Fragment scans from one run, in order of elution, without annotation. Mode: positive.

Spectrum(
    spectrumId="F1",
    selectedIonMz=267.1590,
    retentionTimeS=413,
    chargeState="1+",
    peak_list=[(81.0700, 8), (95.0854, 7), (105.0698, 7), (107.0855, 7), (109.0648, 7), (119.0856, 10), (123.0803, 10), (133.1011, 9), (145.1008, 8), (147.0804, 7), (151.0754, 66), (161.0963, 7), (161.1330, 7), (165.0909, 11), (189.1274, 27), (193.0860, 36), (203.1434, 10), (207.1384, 11), (211.0963, 27), (231.1381, 14), (249.1484, 47), (267.1584, 100)]
)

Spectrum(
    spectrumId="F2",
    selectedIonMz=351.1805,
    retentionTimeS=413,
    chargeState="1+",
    peak_list=[(95.0855, 39), (107.0855, 35), (119.0855, 37), (121.1013, 50), (133.1011, 40), (135.0803, 35), (145.1013, 39), (157.1010, 38), (159.1169, 44), (171.1166, 47), (173.1326, 36), (227.1428, 35), (245.1532, 41), (259.1694, 41), (269.1534, 47), (287.1638, 84), (305.1743, 41), (315.1587, 62), (315.1958, 35), (333.1690, 100), (333.2057, 37), (351.1791, 95)]
)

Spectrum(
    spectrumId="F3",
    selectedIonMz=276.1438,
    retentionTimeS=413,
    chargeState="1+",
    peak_list=[(87.0442, 24), (155.0703, 100), (173.0810, 20), (191.0914, 4), (241.1070, 10), (259.1176, 43), (276.1430, 12)]
)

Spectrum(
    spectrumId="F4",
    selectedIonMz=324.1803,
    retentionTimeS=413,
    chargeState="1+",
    peak_list=[(109.1011, 8), (119.0856, 5), (121.1011, 17), (145.1013, 5), (151.0392, 8), (154.0685, 5), (173.0963, 5), (173.1326, 5), (201.1275, 5), (215.1434, 6), (217.1593, 5), (243.1378, 11), (247.1329, 5), (261.1485, 72), (271.1338, 6), (271.1682, 7), (289.1430, 20), (289.1793, 11), (306.1734, 9), (307.1539, 100), (307.1892, 11), (324.1835, 22)]
)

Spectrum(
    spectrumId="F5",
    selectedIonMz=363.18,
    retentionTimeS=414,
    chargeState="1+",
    peak_list=[(81.0700, 13), (93.0700, 12), (95.0856, 13), (119.0857, 17), (121.1012, 14), (123.0802, 13), (145.1012, 14), (159.1163, 13), (171.1167, 13), (197.1320, 12), (239.1425, 14), (253.1588, 15), (257.1532, 19), (271.1691, 23), (281.1530, 23), (285.1487, 14), (299.1639, 38), (303.1590, 14), (317.1751, 32), (327.1589, 31), (345.1695, 59), (363.1791, 100)]
)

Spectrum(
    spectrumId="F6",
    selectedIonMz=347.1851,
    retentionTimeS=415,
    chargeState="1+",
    peak_list=[(95.0856, 10), (107.0855, 11), (109.0648, 9), (119.0855, 12), (131.0856, 9), (145.1013, 10), (157.1012, 11), (159.0805, 10), (159.1170, 11), (171.1169, 10), (227.1431, 11), (255.1391, 11), (255.1743, 18), (269.1534, 10), (283.1693, 41), (287.1642, 14), (301.1435, 11), (301.1794, 23), (311.1638, 18), (329.1374, 14), (329.1750, 37), (347.1852, 100)]
)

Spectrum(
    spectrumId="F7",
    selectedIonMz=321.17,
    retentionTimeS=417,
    peak_list=[(107.0855, 21), (119.0855, 16), (123.0805, 16), (133.1012, 20), (145.1012, 18), (157.1012, 19), (159.1170, 16), (161.0961, 17), (171.1168, 17), (173.1326, 20), (175.1119, 18), (197.1328, 18), (229.1590, 18), (243.1382, 20), (257.1534, 39), (261.1483, 22), (275.1641, 30), (285.1484, 32), (285.1845, 18), (303.1588, 57), (303.1948, 20), (321.1688, 100)]
)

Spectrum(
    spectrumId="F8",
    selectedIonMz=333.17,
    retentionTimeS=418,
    peak_list=[(93.0699, 13), (105.0700, 13), (107.0855, 20), (121.1012, 12), (145.1014, 14), (153.0912, 19), (157.1012, 13), (159.1171, 13), (171.1169, 18), (183.1164, 13), (187.1119, 14), (199.1118, 15), (227.1431, 17), (241.1587, 14), (255.1378, 16), (269.1537, 27), (287.1642, 30), (297.1482, 19), (297.1847, 15), (315.1590, 39), (315.1959, 24), (333.1671, 100)]
)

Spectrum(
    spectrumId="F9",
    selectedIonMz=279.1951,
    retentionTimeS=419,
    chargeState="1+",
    peak_list=[(81.0701, 16), (93.0699, 25), (95.0856, 31), (97.0648, 28), (105.0698, 18), (107.0855, 25), (109.0648, 13), (109.1012, 14), (119.0856, 23), (121.0649, 19), (121.1012, 22), (123.0805, 16), (131.0856, 17), (137.0961, 53), (139.1117, 62), (149.0234, 14), (149.0962, 55), (159.1168, 13), (167.1066, 100), (219.1378, 13), (233.1539, 13), (261.1486, 21)]
)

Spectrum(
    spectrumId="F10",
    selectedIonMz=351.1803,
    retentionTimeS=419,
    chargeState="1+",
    peak_list=[(95.0854, 40), (107.0854, 49), (119.0855, 44), (123.0804, 56), (133.1012, 37), (135.0804, 33), (145.1011, 33), (159.1169, 47), (171.1167, 34), (187.1116, 30), (241.1583, 32), (245.1541, 30), (259.1695, 32), (269.1535, 38), (287.1637, 69), (305.1743, 42), (315.1580, 65), (315.1955, 42), (333.1693, 94), (333.2055, 38), (334.1715, 38), (351.1787, 100)]
)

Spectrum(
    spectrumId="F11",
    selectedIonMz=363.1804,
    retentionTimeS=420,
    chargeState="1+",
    peak_list=[(95.0855, 14), (107.0855, 18), (119.0856, 17), (121.1013, 18), (133.1009, 14), (145.1010, 17), (159.1167, 15), (161.0964, 13), (163.1117, 20), (171.1165, 15), (253.1586, 15), (257.1531, 16), (271.1695, 19), (281.1537, 22), (285.1485, 15), (299.1642, 36), (301.1785, 19), (317.1745, 29), (327.1591, 26), (345.1694, 57), (345.2074, 16), (363.1790, 100)]
)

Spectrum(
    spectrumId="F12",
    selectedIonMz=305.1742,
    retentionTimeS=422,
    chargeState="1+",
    peak_list=[(107.0856, 19), (109.0651, 17), (113.0597, 18), (119.0857, 21), (131.0853, 19), (133.1010, 19), (145.1013, 24), (157.1014, 23), (159.1167, 31), (171.1166, 21), (173.1326, 21), (175.1121, 18), (185.1327, 24), (213.1277, 18), (241.1587, 20), (245.1531, 23), (259.1335, 21), (259.1691, 33), (269.1536, 25), (287.1278, 19), (287.1641, 57), (305.1742, 100)]
)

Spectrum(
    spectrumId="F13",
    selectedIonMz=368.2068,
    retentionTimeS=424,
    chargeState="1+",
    peak_list=[(101.0598, 100), (109.0648, 15), (119.0855, 8), (161.0961, 8), (205.0863, 14), (206.0938, 31), (245.1543, 8), (259.1692, 13), (269.1531, 15), (273.1489, 8), (287.1639, 54), (291.1587, 9), (305.1383, 9), (305.1744, 23), (315.1588, 24), (315.1960, 8), (333.1330, 9), (333.1695, 72), (333.2057, 11), (351.1432, 11), (351.1805, 41), (368.2089, 12)]
)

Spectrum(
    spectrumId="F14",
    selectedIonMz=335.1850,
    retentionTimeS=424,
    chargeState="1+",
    peak_list=[(85.0649, 21), (95.0855, 24), (107.0856, 27), (109.0649, 21), (119.0857, 29), (133.1013, 24), (145.1011, 27), (149.0960, 22), (157.1013, 21), (159.1167, 28), (161.0966, 24), (171.1171, 26), (187.1117, 21), (243.1380, 22), (271.1336, 27), (271.1693, 42), (289.1435, 24), (289.1797, 28), (299.1640, 43), (317.1378, 38), (317.1747, 65), (335.1847, 100)]
)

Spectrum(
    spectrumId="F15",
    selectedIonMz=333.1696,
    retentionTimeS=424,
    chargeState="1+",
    peak_list=[(119.0857, 15), (133.1012, 16), (145.1015, 15), (157.1014, 16), (159.1170, 18), (171.1169, 24), (173.1324, 45), (185.1326, 35), (187.1482, 20), (225.1641, 26), (227.1433, 16), (227.1793, 24), (241.1595, 21), (243.1744, 43), (255.1380, 16), (259.1695, 30), (269.1537, 31), (287.1642, 43), (297.1484, 16), (315.1587, 55), (315.1958, 20), (333.1685, 100)]
)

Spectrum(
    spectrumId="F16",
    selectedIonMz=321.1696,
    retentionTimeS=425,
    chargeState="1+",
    peak_list=[(95.0855, 13), (107.0857, 20), (109.0650, 14), (119.0858, 14), (121.1014, 13), (123.0806, 14), (133.1013, 13), (135.0804, 14), (145.1014, 18), (157.1013, 15), (159.1167, 16), (171.1170, 14), (175.1116, 13), (215.1432, 21), (243.1379, 21), (257.1537, 34), (261.1489, 17), (275.1643, 28), (285.1485, 23), (303.1586, 50), (303.1946, 18), (321.1687, 100)]
)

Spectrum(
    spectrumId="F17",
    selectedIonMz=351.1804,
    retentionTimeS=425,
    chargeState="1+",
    peak_list=[(95.0857, 17), (101.0598, 100), (107.0856, 23), (109.0649, 19), (119.0858, 22), (121.1011, 16), (123.0805, 19), (133.1012, 19), (149.0964, 16), (159.1170, 18), (171.1168, 19), (173.1329, 22), (185.1323, 17), (227.1431, 17), (245.1537, 21), (259.1685, 16), (269.1542, 23), (287.1643, 42), (305.1732, 26), (315.1590, 33), (333.1701, 51), (351.1797, 56)]
)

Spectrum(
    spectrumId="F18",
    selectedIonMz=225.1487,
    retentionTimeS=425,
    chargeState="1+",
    peak_list=[(81.0701, 6), (85.0649, 8), (93.0699, 4), (95.0855, 9), (99.0441, 7), (107.0855, 12), (109.1012, 100), (113.0597, 6), (119.0855, 6), (121.1012, 16), (127.1118, 5), (131.0855, 7), (145.1012, 4), (147.1168, 20), (149.0961, 28), (161.1325, 7), (165.1275, 12), (167.1066, 4), (171.1168, 5), (189.1274, 15), (207.1380, 17), (225.1486, 30)]
)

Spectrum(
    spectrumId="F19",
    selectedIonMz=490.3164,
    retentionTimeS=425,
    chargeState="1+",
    peak_list=[(81.0337, 2), (81.0701, 5), (93.0700, 7), (95.0492, 2), (95.0856, 5), (105.0702, 2), (107.0858, 2), (109.0652, 5), (110.0965, 71), (119.0857, 2), (121.0647, 2), (123.0804, 2), (133.1014, 4), (135.1171, 2), (416.3154, 10), (437.1934, 2), (447.3474, 2), (455.2041, 2), (472.2393, 4), (472.3059, 43), (473.2187, 6), (490.3172, 100)]
)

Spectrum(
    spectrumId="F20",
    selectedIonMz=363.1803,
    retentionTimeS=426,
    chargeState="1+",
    peak_list=[(95.0857, 13), (119.0857, 14), (121.1012, 13), (133.1012, 12), (145.1012, 15), (149.0965, 11), (157.1013, 14), (159.1169, 13), (163.1117, 12), (173.0964, 12), (253.1588, 12), (257.1541, 12), (271.1689, 23), (281.1538, 17), (285.1485, 15), (299.1642, 36), (303.1588, 11), (317.1748, 26), (327.1586, 25), (345.1695, 52), (345.2064, 15), (363.1789, 100)]
)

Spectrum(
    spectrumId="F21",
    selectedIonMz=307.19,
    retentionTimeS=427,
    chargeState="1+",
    peak_list=[(107.0856, 2), (109.0648, 7), (113.0597, 3), (119.0856, 3), (123.0805, 13), (127.0754, 4), (145.1012, 3), (149.0962, 3), (151.0754, 100), (163.0755, 3), (171.1168, 3), (189.1274, 27), (207.1380, 43), (213.1275, 4), (231.1380, 3), (233.1175, 3), (249.1485, 5), (251.1280, 3), (271.1691, 3), (289.1434, 2), (289.1794, 8), (307.1897, 21)]
)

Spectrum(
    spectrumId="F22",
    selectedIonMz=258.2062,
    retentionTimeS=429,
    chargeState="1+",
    peak_list=[(79.0544, 8), (81.0701, 32), (83.0856, 5), (85.0649, 10), (91.0542, 6), (93.0699, 16), (95.0856, 25), (97.0648, 6), (107.0856, 23), (109.1011, 6), (111.0804, 8), (121.1012, 19), (131.0855, 10), (133.1012, 18), (149.1324, 8), (163.1482, 17), (173.1325, 23), (191.1429, 8), (209.1537, 31), (223.1693, 5), (226.1812, 5), (241.1798, 100)]
)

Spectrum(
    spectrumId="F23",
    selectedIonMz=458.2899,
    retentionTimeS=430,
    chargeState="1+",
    peak_list=[(95.0855, 17), (105.0698, 8), (107.0855, 7), (119.0855, 9), (143.0855, 7), (145.1011, 21), (157.1012, 15), (159.1168, 10), (161.0961, 12), (173.0960, 10), (178.1591, 8), (183.1167, 9), (223.1481, 9), (241.1587, 8), (251.1430, 20), (269.1534, 24), (279.1377, 8), (287.1636, 7), (297.1480, 29), (315.1585, 30), (333.1693, 17), (458.2900, 100)]
)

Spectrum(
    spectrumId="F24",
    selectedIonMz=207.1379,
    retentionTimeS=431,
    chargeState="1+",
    peak_list=[(93.0699, 19), (105.0698, 13), (107.0855, 34), (109.0648, 19), (109.1012, 61), (119.0855, 24), (121.1012, 25), (123.0804, 28), (123.1168, 14), (133.1010, 9), (137.0597, 10), (139.0752, 9), (147.0802, 10), (147.1168, 54), (149.0961, 35), (151.0754, 74), (161.1325, 30), (165.1274, 68), (171.1167, 12), (179.1430, 26), (189.1273, 62), (207.1379, 100)]
)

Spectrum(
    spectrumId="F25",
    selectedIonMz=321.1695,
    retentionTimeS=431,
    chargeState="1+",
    peak_list=[(107.0856, 20), (109.0648, 15), (119.0857, 18), (121.1013, 15), (123.0804, 16), (133.1014, 14), (135.0803, 14), (145.1011, 16), (159.1169, 14), (171.1168, 16), (173.1327, 14), (197.1325, 15), (201.1275, 15), (229.1584, 14), (247.1691, 17), (257.1535, 33), (261.1482, 18), (275.1644, 25), (285.1484, 22), (303.1589, 54), (303.1949, 15), (321.1686, 100)]
)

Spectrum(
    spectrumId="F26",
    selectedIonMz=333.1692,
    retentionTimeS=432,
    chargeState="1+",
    peak_list=[(95.0856, 18), (107.0856, 21), (109.1012, 15), (119.0857, 19), (121.1009, 15), (133.1011, 15), (145.1012, 16), (157.1014, 19), (161.0959, 14), (171.1171, 17), (185.1321, 15), (227.1434, 19), (241.1593, 16), (255.1380, 14), (269.1535, 31), (273.1488, 16), (287.1640, 35), (297.1487, 20), (297.1845, 14), (315.1583, 42), (315.1949, 31), (333.1682, 100)]
)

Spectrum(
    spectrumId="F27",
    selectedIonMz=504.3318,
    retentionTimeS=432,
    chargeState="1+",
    peak_list=[(81.0701, 5), (93.0699, 8), (95.0857, 5), (107.0857, 2), (109.0648, 2), (110.0965, 93), (119.0857, 5), (123.0807, 2), (133.1013, 2), (145.1013, 4), (157.1018, 2), (159.1174, 2), (430.3306, 9), (469.2256, 2), (476.3379, 4), (486.2561, 2), (486.3224, 35), (504.3328, 100)]
)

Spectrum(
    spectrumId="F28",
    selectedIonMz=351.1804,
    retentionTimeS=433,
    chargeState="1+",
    peak_list=[(95.0856, 24), (101.0598, 100), (107.0854, 24), (109.0650, 19), (109.1012, 34), (119.0856, 22), (123.0804, 20), (145.1011, 22), (159.1169, 21), (171.1168, 18), (173.0961, 21), (210.9252, 32), (269.1536, 23), (273.1480, 19), (287.1640, 42), (305.1740, 18), (315.1584, 32), (315.1949, 21), (333.0346, 20), (333.1687, 51), (333.2061, 19), (351.1786, 65)]
)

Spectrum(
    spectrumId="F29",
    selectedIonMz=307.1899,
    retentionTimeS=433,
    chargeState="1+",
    peak_list=[(99.0441, 35), (107.0855, 26), (109.0648, 32), (119.0856, 31), (121.1011, 25), (123.0806, 27), (133.1013, 29), (149.0962, 28), (151.0753, 53), (159.1168, 32), (161.0964, 24), (163.1117, 25), (187.1116, 29), (201.1277, 24), (207.1378, 27), (243.1377, 37), (261.1488, 34), (261.1846, 32), (271.1691, 39), (289.1430, 35), (289.1797, 71), (307.1897, 100)]
)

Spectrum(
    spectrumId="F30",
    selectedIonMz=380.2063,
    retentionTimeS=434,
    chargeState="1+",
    peak_list=[(95.0858, 13), (141.0912, 11), (171.1168, 10), (185.1326, 12), (213.1279, 11), (231.1384, 11), (253.1588, 11), (257.1535, 11), (271.1693, 20), (281.1534, 18), (285.1481, 11), (299.1635, 52), (303.1589, 12), (317.1750, 37), (320.2774, 21), (327.1591, 35), (327.1954, 11), (345.1326, 10), (345.1699, 71), (345.2065, 10), (363.1418, 14), (363.1807, 100)]
)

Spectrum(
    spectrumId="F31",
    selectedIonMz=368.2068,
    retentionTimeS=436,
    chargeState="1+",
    peak_list=[(101.0598, 100), (107.0856, 9), (133.1012, 12), (159.1170, 8), (173.1325, 8), (227.1433, 8), (231.1380, 12), (245.1536, 11), (259.1693, 13), (269.1540, 13), (273.1483, 10), (287.1640, 29), (291.1591, 11), (305.1742, 26), (315.1585, 22), (315.1960, 15), (319.1545, 8), (333.1324, 9), (333.1693, 53), (333.2061, 15), (351.1433, 12), (351.1806, 45)]
)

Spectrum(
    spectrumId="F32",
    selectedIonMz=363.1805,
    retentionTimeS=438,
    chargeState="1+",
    peak_list=[(87.0442, 19), (95.0855, 15), (107.0855, 14), (119.0857, 14), (121.1013, 13), (133.1012, 17), (135.0806, 12), (145.1014, 16), (157.1016, 11), (159.1172, 14), (171.1171, 15), (257.1535, 15), (271.1697, 18), (281.1543, 14), (285.1470, 14), (299.1641, 30), (303.1589, 16), (317.1748, 27), (327.1592, 21), (345.1698, 46), (345.2070, 14), (363.1786, 100)]
)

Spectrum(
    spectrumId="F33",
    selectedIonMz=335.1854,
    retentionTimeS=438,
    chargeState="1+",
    peak_list=[(81.0701, 18), (95.0857, 20), (107.0855, 25), (109.0650, 19), (119.0856, 19), (121.1014, 20), (133.1012, 19), (145.1012, 19), (151.0754, 17), (157.1011, 17), (159.1169, 20), (161.0965, 20), (171.1168, 20), (173.1329, 17), (257.1541, 18), (271.1693, 34), (289.1793, 21), (299.1643, 40), (317.1378, 17), (317.1749, 61), (317.2117, 19), (335.1844, 100)]
)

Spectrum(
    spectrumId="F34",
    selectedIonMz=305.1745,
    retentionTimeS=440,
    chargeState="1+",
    peak_list=[(81.0700, 18), (93.0698, 13), (107.0856, 16), (109.0650, 14), (119.0855, 15), (133.1012, 19), (145.1014, 21), (157.1013, 17), (159.1169, 21), (161.0962, 13), (171.1168, 15), (185.1327, 15), (227.1427, 13), (241.1589, 20), (243.1591, 15), (245.1539, 17), (259.1693, 29), (263.1645, 16), (269.1537, 22), (287.1279, 13), (287.1640, 42), (305.1739, 100)]
)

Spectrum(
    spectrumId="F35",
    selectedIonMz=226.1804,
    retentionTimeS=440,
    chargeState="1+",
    peak_list=[(79.0544, 7), (81.0700, 32), (83.0856, 29), (93.0699, 14), (95.0855, 29), (97.0648, 8), (97.1012, 20), (100.0756, 7), (107.0855, 25), (109.1012, 6), (111.0804, 9), (114.0913, 7), (121.1011, 22), (124.1121, 10), (138.1277, 7), (163.1481, 41), (173.1325, 11), (180.1746, 85), (181.1586, 13), (198.1852, 11), (208.1694, 9), (226.1802, 100)]
)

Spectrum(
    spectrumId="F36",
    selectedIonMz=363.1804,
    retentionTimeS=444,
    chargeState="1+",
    peak_list=[(93.0699, 8), (95.0858, 10), (107.0856, 13), (109.0648, 10), (119.0856, 9), (121.1012, 10), (133.1012, 11), (145.1014, 9), (157.1014, 9), (171.1165, 12), (243.1380, 8), (253.1586, 10), (257.1539, 11), (271.1698, 8), (281.1539, 15), (299.1639, 33), (317.1739, 17), (327.1589, 20), (327.1960, 9), (345.1696, 44), (345.2061, 9), (363.1786, 100)]
)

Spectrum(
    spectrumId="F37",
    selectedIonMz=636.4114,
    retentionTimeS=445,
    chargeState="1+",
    peak_list=[(110.0969, 3), (112.1120, 10), (128.1072, 3), (133.1019, 1), (308.2576, 8), (326.2679, 2), (582.3789, 2), (600.3900, 18), (618.4009, 57), (636.4122, 100)]
)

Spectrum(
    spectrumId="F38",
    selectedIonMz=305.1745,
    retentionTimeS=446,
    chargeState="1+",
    peak_list=[(107.0856, 15), (109.0649, 15), (119.0858, 16), (121.1014, 14), (135.0804, 12), (145.1013, 14), (157.1017, 13), (159.1170, 17), (161.0964, 17), (171.1169, 15), (185.1321, 14), (199.1482, 15), (201.1275, 20), (227.1434, 15), (241.1586, 15), (245.1538, 24), (247.1330, 13), (259.1695, 23), (269.1541, 18), (287.1287, 13), (287.1644, 47), (305.1740, 100)]
)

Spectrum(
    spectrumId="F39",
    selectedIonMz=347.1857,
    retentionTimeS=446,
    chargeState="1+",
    peak_list=[(81.0701, 10), (105.0701, 10), (107.0859, 11), (109.0647, 10), (119.0856, 11), (121.1015, 11), (123.0804, 10), (133.1012, 12), (135.0808, 9), (145.1012, 12), (157.1015, 13), (159.1171, 11), (171.1170, 14), (185.1331, 10), (241.1594, 9), (283.1693, 20), (287.1644, 12), (301.1793, 15), (311.1638, 17), (329.1370, 11), (329.1748, 35), (347.1847, 100)]
)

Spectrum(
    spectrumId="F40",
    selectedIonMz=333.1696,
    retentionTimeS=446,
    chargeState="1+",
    peak_list=[(95.0856, 13), (107.0857, 18), (109.1013, 14), (121.1017, 13), (133.1013, 14), (135.0802, 13), (145.1014, 17), (157.1011, 16), (159.1171, 15), (171.1170, 16), (213.1270, 13), (227.1423, 14), (241.1592, 13), (255.1373, 13), (269.1540, 24), (283.1074, 20), (287.1643, 23), (297.1487, 17), (297.1851, 13), (315.1584, 37), (315.1953, 23), (333.1685, 100)]
)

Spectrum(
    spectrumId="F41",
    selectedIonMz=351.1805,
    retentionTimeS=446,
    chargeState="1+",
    peak_list=[(81.0700, 21), (93.0699, 21), (95.0855, 24), (107.0854, 25), (109.0647, 23), (109.1015, 23), (119.0857, 26), (121.1012, 24), (123.0803, 28), (133.1014, 26), (145.1009, 21), (159.1169, 28), (171.1169, 22), (173.0959, 21), (269.1536, 28), (287.1641, 53), (305.1741, 33), (315.1584, 36), (315.1955, 28), (333.1692, 56), (333.2061, 24), (351.1784, 100)]
)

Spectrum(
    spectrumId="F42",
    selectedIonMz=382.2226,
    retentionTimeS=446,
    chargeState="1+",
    peak_list=[(95.0855, 15), (107.0857, 16), (109.1012, 14), (119.0856, 17), (121.1014, 18), (133.1011, 13), (269.1546, 15), (273.1481, 14), (273.1842, 21), (283.1693, 31), (287.1638, 16), (301.1436, 20), (301.1797, 59), (305.1749, 13), (311.1644, 13), (319.1536, 24), (319.1906, 36), (329.1746, 64), (347.1481, 33), (347.1856, 100), (365.1582, 38), (365.1963, 63)]
)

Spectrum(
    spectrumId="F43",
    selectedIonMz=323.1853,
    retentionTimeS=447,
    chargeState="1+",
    peak_list=[(95.0856, 28), (107.0857, 25), (109.0649, 26), (109.1014, 18), (119.0855, 29), (121.1014, 31), (123.0808, 21), (133.1014, 27), (135.0804, 20), (145.1011, 18), (157.1017, 20), (159.1174, 33), (161.0962, 21), (165.0915, 19), (189.1276, 18), (217.1227, 20), (245.1538, 19), (259.1695, 31), (287.1640, 32), (305.1384, 25), (305.1742, 53), (323.1838, 100)]
)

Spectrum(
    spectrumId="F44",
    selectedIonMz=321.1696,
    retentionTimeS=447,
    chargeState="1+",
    peak_list=[(93.0701, 5), (107.0857, 7), (109.1013, 5), (119.0856, 6), (121.1013, 6), (133.1011, 5), (145.1014, 5), (159.1169, 6), (161.0964, 5), (173.1326, 5), (215.1437, 5), (221.1536, 7), (229.1591, 6), (243.1385, 6), (257.1539, 10), (261.1484, 6), (275.1645, 8), (285.1485, 8), (285.1848, 6), (303.1591, 14), (303.1950, 7), (321.1679, 100)]
)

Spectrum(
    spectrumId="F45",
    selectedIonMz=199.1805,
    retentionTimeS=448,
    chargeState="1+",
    peak_list=[(83.0857, 11), (100.0757, 82), (117.1023, 6), (199.1805, 100)]
)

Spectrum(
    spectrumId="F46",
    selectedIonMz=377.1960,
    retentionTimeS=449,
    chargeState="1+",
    peak_list=[(93.0700, 11), (95.0856, 14), (107.0857, 11), (109.0648, 13), (109.1013, 11), (119.0858, 17), (121.1010, 12), (123.0806, 12), (133.1010, 14), (161.0965, 13), (173.0963, 10), (187.1123, 11), (197.1330, 11), (285.1849, 12), (295.1696, 12), (299.1640, 13), (313.1796, 22), (331.1532, 10), (331.1908, 14), (341.1753, 17), (359.1858, 30), (377.1965, 100)]
)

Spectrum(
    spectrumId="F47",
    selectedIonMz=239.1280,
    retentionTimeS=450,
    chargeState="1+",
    peak_list=[(79.0547, 3), (91.0544, 3), (93.0700, 3), (95.0493, 3), (95.0855, 4), (105.0336, 100), (105.0699, 2), (107.0856, 4), (109.1013, 4), (119.0857, 3), (121.0648, 4), (123.0443, 3), (123.0807, 3), (133.1011, 4), (137.0962, 3), (151.0756, 3), (161.0963, 3), (163.0756, 91), (179.1068, 6), (221.1178, 4), (221.1536, 7), (239.1249, 3)]
)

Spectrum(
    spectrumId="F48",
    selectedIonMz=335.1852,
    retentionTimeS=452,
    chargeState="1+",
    peak_list=[(95.0855, 18), (107.0855, 24), (109.1011, 22), (119.0856, 22), (121.1013, 25), (123.0807, 15), (133.1015, 16), (145.1015, 20), (157.1015, 15), (159.1172, 18), (171.1170, 15), (173.0967, 16), (187.1119, 15), (243.1386, 18), (271.1696, 34), (289.1800, 25), (299.1640, 31), (299.2002, 18), (317.1375, 15), (317.1748, 61), (317.2111, 18), (335.1852, 100)]
)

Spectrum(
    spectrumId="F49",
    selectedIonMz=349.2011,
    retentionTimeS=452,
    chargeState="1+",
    peak_list=[(81.0701, 24), (93.0698, 20), (95.0856, 25), (107.0857, 29), (119.0857, 23), (121.1015, 26), (123.0807, 25), (145.1008, 21), (149.0961, 21), (157.1012, 21), (159.1171, 26), (171.1175, 23), (173.0963, 20), (243.1391, 21), (257.1540, 21), (285.1490, 28), (285.1852, 34), (303.1591, 25), (313.1794, 33), (331.1531, 45), (331.1912, 60), (349.2007, 100)]
)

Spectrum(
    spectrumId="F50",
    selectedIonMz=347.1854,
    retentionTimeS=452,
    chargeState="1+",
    peak_list=[(105.0700, 11), (107.0856, 16), (109.0650, 12), (119.0857, 13), (121.1008, 11), (123.0802, 11), (131.0857, 12), (133.1010, 12), (145.1012, 11), (157.1011, 10), (159.1173, 12), (171.1164, 14), (173.0970, 11), (187.1119, 11), (199.1112, 11), (255.1375, 12), (269.1539, 16), (283.1689, 23), (301.1799, 21), (311.1636, 19), (329.1747, 41), (347.1844, 100)]
)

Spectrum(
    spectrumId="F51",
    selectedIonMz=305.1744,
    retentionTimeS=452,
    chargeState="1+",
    peak_list=[(95.0857, 12), (107.0856, 12), (109.0649, 12), (119.0856, 14), (123.0803, 13), (133.1015, 12), (145.1012, 15), (151.0757, 12), (157.1010, 13), (159.1166, 14), (171.1167, 14), (199.1117, 11), (199.1480, 14), (203.1066, 18), (227.1434, 14), (241.1586, 17), (245.1534, 16), (259.1693, 28), (269.1531, 17), (287.1277, 13), (287.1641, 51), (305.1741, 100)]
)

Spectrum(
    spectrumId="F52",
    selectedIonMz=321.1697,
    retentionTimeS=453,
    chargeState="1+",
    peak_list=[(81.0702, 17), (93.0697, 18), (95.0857, 23), (107.0858, 20), (109.0649, 19), (119.0854, 22), (121.1010, 20), (133.1013, 21), (145.1014, 22), (159.1168, 19), (171.1168, 17), (175.1120, 23), (201.1266, 18), (215.1428, 24), (243.1384, 21), (257.1534, 39), (261.1488, 18), (275.1637, 36), (285.1485, 28), (303.1588, 54), (303.1949, 26), (321.1687, 100)]
)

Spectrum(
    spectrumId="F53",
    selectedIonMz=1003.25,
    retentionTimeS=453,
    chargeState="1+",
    peak_list=[(149.0235, 100), (205.0496, 10), (223.0601, 10), (297.0979, 8), (337.0889, 5), (485.1086, 2), (541.1324, 4), (559.1425, 4), (707.1548, 2), (1003.2498, 23)]
)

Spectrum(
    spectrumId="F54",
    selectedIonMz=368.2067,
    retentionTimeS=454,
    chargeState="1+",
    peak_list=[(119.0855, 9), (121.1014, 8), (159.1167, 9), (205.1227, 8), (245.1538, 15), (259.1688, 13), (263.1635, 10), (269.1537, 12), (273.1490, 11), (287.1643, 31), (291.1598, 11), (305.1738, 26), (309.1695, 18), (315.1585, 26), (315.1955, 14), (319.1541, 9), (333.1695, 62), (333.2059, 14), (351.1438, 8), (351.1805, 100), (351.2167, 9), (368.2072, 13)]
)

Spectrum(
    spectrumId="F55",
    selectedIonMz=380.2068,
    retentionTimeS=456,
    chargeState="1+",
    peak_list=[(95.0856, 11), (107.0856, 12), (109.0647, 11), (133.1014, 11), (157.1014, 10), (257.1538, 15), (271.1337, 10), (271.1692, 18), (281.1530, 15), (285.1490, 14), (289.1428, 10), (299.1639, 41), (303.1595, 14), (317.1379, 12), (317.1750, 45), (327.1594, 38), (327.1964, 15), (345.1700, 90), (345.2068, 16), (363.1424, 37), (363.1807, 100), (380.2106, 30)]
)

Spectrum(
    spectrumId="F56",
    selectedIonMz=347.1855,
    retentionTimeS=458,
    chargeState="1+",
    peak_list=[(81.0701, 10), (105.0699, 10), (107.0855, 13), (109.1012, 10), (119.0854, 14), (121.1010, 16), (131.0856, 12), (149.0963, 10), (157.1010, 15), (159.1171, 10), (161.0963, 11), (171.1175, 12), (173.1327, 11), (183.1169, 10), (199.1123, 11), (269.1540, 14), (283.1690, 25), (287.1642, 14), (301.1795, 29), (311.1637, 21), (329.1750, 46), (347.1844, 100)]
)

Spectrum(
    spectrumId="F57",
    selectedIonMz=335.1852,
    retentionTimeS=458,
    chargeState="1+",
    peak_list=[(81.0701, 21), (95.0855, 36), (107.0857, 29), (109.1011, 25), (119.0854, 29), (121.1012, 24), (133.1013, 32), (145.1014, 28), (157.1014, 23), (159.1169, 28), (171.1166, 24), (173.1325, 26), (187.1119, 24), (219.1384, 21), (243.1378, 22), (271.1692, 39), (289.1794, 23), (299.1641, 31), (299.2006, 46), (317.1745, 54), (317.2111, 54), (335.1842, 100)]
)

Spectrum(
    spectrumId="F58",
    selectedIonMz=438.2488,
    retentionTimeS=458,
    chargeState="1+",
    peak_list=[(81.0700, 5), (85.0650, 6), (107.0858, 6), (109.1015, 5), (114.0551, 23), (119.0859, 6), (123.0806, 5), (125.0601, 5), (160.1125, 5), (194.1181, 6), (206.1174, 19), (307.1933, 8), (339.1971, 5), (357.1701, 5), (357.2087, 7), (375.1812, 7), (385.2015, 7), (403.1742, 9), (403.2176, 11), (420.2384, 100), (421.1868, 9), (438.2503, 68)]
)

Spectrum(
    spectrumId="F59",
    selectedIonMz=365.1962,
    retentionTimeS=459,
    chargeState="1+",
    peak_list=[(95.0856, 25), (107.0858, 31), (119.0855, 27), (123.0806, 26), (125.0598, 29), (133.1009, 25), (135.1166, 28), (157.1013, 26), (171.1167, 31), (177.0911, 26), (219.1379, 34), (231.1744, 54), (259.1693, 62), (277.1801, 91), (283.1684, 46), (287.1637, 25), (301.1794, 61), (305.1736, 25), (319.1914, 27), (329.1749, 56), (347.1857, 100), (365.1953, 91)]
)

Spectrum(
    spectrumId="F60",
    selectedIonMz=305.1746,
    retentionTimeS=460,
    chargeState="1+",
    peak_list=[(93.0699, 12), (95.0856, 13), (105.0699, 12), (107.0857, 14), (109.0648, 15), (119.0859, 16), (133.1016, 12), (145.1012, 16), (157.1012, 14), (159.1173, 16), (161.0964, 12), (171.1170, 12), (185.1328, 13), (187.1123, 14), (205.1224, 12), (227.1427, 14), (241.1589, 20), (245.1543, 20), (259.1693, 26), (269.1541, 21), (287.1640, 65), (305.1738, 100)]
)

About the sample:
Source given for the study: environmental samples
MS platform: Q Exactive
Study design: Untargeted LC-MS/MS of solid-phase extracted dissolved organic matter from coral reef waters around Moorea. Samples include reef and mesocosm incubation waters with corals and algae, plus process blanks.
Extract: solid-phase extraction (PPL)
Material: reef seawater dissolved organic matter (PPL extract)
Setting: coral reef, Moorea
Dataset: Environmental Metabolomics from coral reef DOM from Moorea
